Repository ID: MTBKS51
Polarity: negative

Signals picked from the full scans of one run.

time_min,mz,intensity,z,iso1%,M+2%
17.39,437.335,9.4e1,-,-,-
17.39,695.513,9.0e1,-,-,-
17.39,687.503,7.6e1,-,-,-
17.40,197.807,1.6e2,-,-,-
17.40,873.610,1.2e2,1,68,-
17.41,715.505,1.0e2,-,-,-
17.41,819.598,8.4e1,-,-,-
17.42,575.445,8.3e1,-,-,-
17.42,657.502,7.5e1,-,-,-
17.42,721.515,7.3e1,-,-,-
17.43,709.531,7.5e1,-,-,-
17.44,682.516,8.9e1,-,-,-
17.45,712.529,1.6e2,-,-,-
17.45,920.682,1.1e2,-,-,-
17.45,349.236,9.2e1,-,-,-
17.45,915.650,7.9e1,-,-,-
17.45,902.655,8.8e1,1,89,-
17.46,819.555,1.6e2,-,-,-
17.46,775.558,1.1e2,-,-,-
17.46,791.571,1.1e2,1,65,-
17.47,899.620,1.1e2,1,74,-
17.49,627.447,1.1e2,-,-,-
17.49,885.649,7.7e1,1,80,-
17.49,170.833,7.7e1,-,-,-
17.50,713.508,2.9e2,-,-,-
17.50,901.644,1.2e2,-,-,-
17.50,715.500,9.9e1,-,-,-
17.50,889.628,7.3e1,-,-,-
17.50,712.540,1.5e2,-,-,-
17.50,801.568,1.1e2,-,-,-
17.51,465.357,7.3e2,1,33,-
17.51,801.557,1.0e2,-,-,-
17.51,707.528,7.9e1,-,-,-
17.52,731.510,7.5e1,-,-,-
17.53,136.889,1.7e2,-,-,-
17.53,759.559,1.7e2,1,58,-
17.53,790.549,7.1e1,-,-,-
17.54,134.890,3.1e2,-,-,-
17.54,902.663,7.7e1,-,-,-
17.54,737.537,7.3e1,-,-,-
17.55,669.490,3.4e3,1,49,-
17.55,817.590,2.7e2,1,61,-
17.55,833.616,1.7e2,-,-,-
17.55,741.524,7.7e1,-,-,-
17.55,915.658,7.4e1,-,-,-
17.56,788.565,2.4e2,-,-,-
17.56,672.509,1.2e2,1,48,-
17.56,887.642,1.1e2,1,71,-
17.56,726.555,9.8e1,-,-,-
17.56,679.506,9.2e1,-,-,-
17.56,871.625,7.2e1,-,-,-
17.56,743.491,7.4e1,-,-,-
17.57,727.495,1.1e2,-,-,-
17.58,685.512,9.3e2,1,45,17
17.58,136.892,1.2e2,-,-,-
17.58,816.583,1.1e2,-,-,-
17.58,349.241,9.9e1,-,-,-
17.59,860.611,3.5e2,-,-,-
17.60,787.560,3.9e2,-,-,-
17.61,136.862,1.5e2,-,-,-
17.61,123.902,1.1e2,-,-,-
17.61,221.800,7.8e1,-,-,-
17.61,225.797,7.4e1,-,-,-
17.61,529.421,9.3e2,1,38,-
17.61,451.338,1.9e2,-,-,-
17.61,701.509,8.2e1,-,-,-
17.62,832.613,3.6e2,-,-,-
17.62,132.866,3.0e2,-,-,-
17.62,773.565,1.6e2,1,66,-
17.62,223.798,1.2e2,-,-,-
17.62,901.656,1.1e2,-,-,-
17.62,653.488,7.3e1,-,-,-
17.63,862.611,9.3e1,1,67,-
17.63,125.900,8.4e1,-,-,-
17.63,263.164,7.7e1,-,-,-
17.63,221.803,7.5e1,-,-,-
17.63,819.589,7.4e1,-,-,-
17.64,711.530,3.4e2,1,51,-
17.64,847.614,2.1e2,-,-,-
17.64,816.589,1.1e2,-,-,-
17.65,405.267,1.9e2,-,-,-
17.65,775.556,9.2e1,-,-,-
17.65,695.505,8.9e1,-,-,-
17.65,741.515,8.5e1,-,-,-
17.65,349.233,8.0e1,-,-,-
17.65,755.522,7.9e1,-,-,-
17.67,697.478,5.1e3,1,45,-
17.67,465.338,2.4e2,-,-,-
17.67,719.473,1.6e2,-,-,-
17.67,172.831,8.9e1,-,-,-
17.67,601.458,7.3e1,-,-,-
17.67,848.618,1.1e2,-,-,-
17.67,804.564,9.6e1,-,-,-
17.68,700.498,2.3e2,1,36,-
17.68,818.589,1.3e2,-,-,-
17.68,731.500,7.8e1,-,-,-
17.69,629.451,1.3e2,-,-,-
17.70,725.555,2.1e2,-,-,-
17.70,815.588,1.8e2,-,-,-
17.70,801.570,1.2e2,1,79,-
17.70,901.636,1.1e2,1,65,73
17.70,575.436,7.9e1,-,-,-
17.70,774.583,7.4e1,-,-,-
17.71,627.446,1.1e2,-,-,-
17.71,581.437,1.1e2,1,43,-
17.71,951.653,1.0e2,-,-,-
17.71,795.589,9.3e1,-,-,-
17.71,805.576,9.3e1,-,-,-
17.72,843.591,3.4e2,1,62,-
17.72,656.507,1.6e2,-,-,-
17.72,613.424,3.0e2,1,47,-
17.72,600.462,1.1e2,-,-,-
17.72,643.440,8.8e1,-,-,-
17.72,437.342,8.0e1,-,-,-
17.72,162.840,8.0e1,-,-,-
17.72,875.614,7.9e1,-,-,-
17.73,197.808,1.3e2,-,-,-
17.73,726.566,1.1e2,-,-,-
17.73,170.834,9.9e1,-,-,-
17.74,759.535,1.8e2,1,63,43
17.74,667.502,1.1e2,1,53,-
17.74,873.611,1.0e2,-,-,-
17.74,951.640,8.5e1,1,86,-
17.74,885.649,8.3e1,-,-,-
17.75,528.446,7.5e1,-,-,-
17.75,495.328,7.1e1,-,-,-
17.76,701.509,7.3e1,-,-,-
17.76,731.510,7.3e1,-,-,-
17.77,601.462,9.1e1,-,-,-
17.78,134.889,2.8e2,-,-,-
17.78,136.888,2.2e2,-,-,-
17.78,709.530,1.1e2,-,-,-
17.78,885.661,8.4e1,-,-,-
17.78,919.666,7.7e1,-,-,-
17.78,753.539,7.0e1,-,-,-
17.78,707.505,2.7e2,1,65,-
17.78,883.650,1.8e2,-,-,-
17.78,197.807,1.2e2,-,-,-
17.78,695.536,1.0e2,-,-,-
17.78,901.650,9.5e1,-,-,-
17.78,739.540,7.3e1,-,-,-
17.82,170.825,1.5e3,-,-,-
17.82,172.824,1.3e3,-,-,-
17.82,324.754,1.2e3,-,-,-
17.82,168.830,1.1e3,-,-,-
17.82,134.867,8.4e2,-,-,-
17.82,112.984,2.2e2,-,-,-
17.82,171.836,1.3e2,-,-,-
17.82,137.873,1.2e2,-,-,-
17.82,147.903,7.9e1,-,-,-
17.83,174.825,8.0e2,-,-,-
17.83,176.827,2.4e2,-,-,-
17.83,314.736,2.0e2,-,-,-
17.83,766.482,1.3e2,-,-,-
17.83,673.519,8.3e1,-,-,-
17.84,306.707,1.1e2,-,-,-
17.85,160.830,1.0e3,-,-,-
17.85,199.795,8.8e2,-,-,-
17.85,164.832,5.7e2,-,-,-
17.85,201.801,3.0e2,-,-,-
17.85,269.742,1.4e2,-,-,-
17.85,198.812,7.7e1,-,-,-
17.85,161.846,7.3e1,-,-,-
17.86,193.816,1.5e2,-,-,-
17.86,166.835,9.0e1,-,-,-
17.87,158.848,1.5e2,-,-,-
17.87,288.714,7.3e1,-,-,-
17.88,267.743,1.2e2,-,-,-
17.90,277.768,8.9e1,-,-,-
17.93,136.874,7.3e1,-,-,-
17.94,126.880,1.1e2,-,-,-
17.94,128.878,8.8e1,-,-,-
17.97,307.853,8.8e1,-,-,-
17.99,263.863,9.4e1,-,-,-
17.99,180.900,7.7e1,-,-,-
18.01,102.948,1.1e2,-,-,-
18.03,146.938,9.2e1,-,-,-
18.03,263.866,8.4e1,-,-,-
18.05,190.927,9.0e1,-,-,-
18.12,307.855,7.2e1,-,-,-
